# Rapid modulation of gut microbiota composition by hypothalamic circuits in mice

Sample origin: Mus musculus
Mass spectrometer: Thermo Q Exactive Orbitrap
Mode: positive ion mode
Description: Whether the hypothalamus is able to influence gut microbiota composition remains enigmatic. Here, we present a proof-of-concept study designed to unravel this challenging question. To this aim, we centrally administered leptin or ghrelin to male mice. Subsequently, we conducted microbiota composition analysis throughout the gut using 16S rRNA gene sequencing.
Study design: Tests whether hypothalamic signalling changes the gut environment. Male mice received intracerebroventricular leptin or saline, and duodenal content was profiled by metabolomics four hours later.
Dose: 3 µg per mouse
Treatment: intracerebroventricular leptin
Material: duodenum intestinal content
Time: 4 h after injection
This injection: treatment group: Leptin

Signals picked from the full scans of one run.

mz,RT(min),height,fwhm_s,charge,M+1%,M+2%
226.122,4.11,9.9e5,13,1,16,-
212.118,4.11,9.8e5,13,-,-,-
514.283,4.11,3.0e5,16,1,20,-
222.185,4.11,2.7e5,16,-,-,-
503.315,4.11,1.5e5,26,1,34,-
531.341,4.11,1.2e5,13,-,-,-
531.351,4.11,7.3e4,13,-,-,-
402.358,4.11,6.0e4,13,-,-,-
132.826,4.11,3.6e4,13,-,-,-
352.248,4.11,3.4e4,16,-,-,-
173.132,4.17,8.8e5,13,-,-,-
496.272,4.17,3.8e5,16,1,28,-
186.222,4.17,3.4e5,33,1,12,-
180.138,4.17,3.0e5,16,1,14,-
196.112,4.17,2.5e5,13,-,-,-
272.222,4.17,1.5e5,13,-,-,-
227.139,4.17,1.2e5,26,-,-,-
91.054,4.17,6.6e4,13,-,-,-
601.319,4.17,5.0e4,16,-,-,-
661.318,4.17,4.8e4,23,-,-,-
329.182,4.17,3.4e4,13,-,-,-
206.102,4.17,3.1e4,13,-,-,-
155.107,4.22,2.2e5,23,-,-,-
104.053,4.22,1.3e5,16,-,-,-
387.187,4.22,1.1e5,16,-,-,-
375.187,4.22,1.0e5,16,-,-,-
432.420,4.22,1.0e5,16,-,-,-
490.425,4.22,8.7e4,20,-,-,-
165.127,4.22,6.3e4,16,-,-,-
106.052,4.22,6.0e4,23,-,-,-
478.261,4.22,4.1e4,43,-,-,-
184.112,4.22,4.0e4,20,-,-,-
312.191,4.28,1.3e6,16,1,16,-
534.308,4.28,4.1e5,16,1,26,-
781.380,4.28,2.4e5,13,1,45,-
200.074,4.28,2.2e5,16,-,-,-
513.299,4.28,1.6e5,16,-,-,-
215.139,4.28,1.1e5,20,-,-,-
788.543,4.28,8.5e4,23,1,56,-
128.143,4.28,7.0e4,20,-,-,-
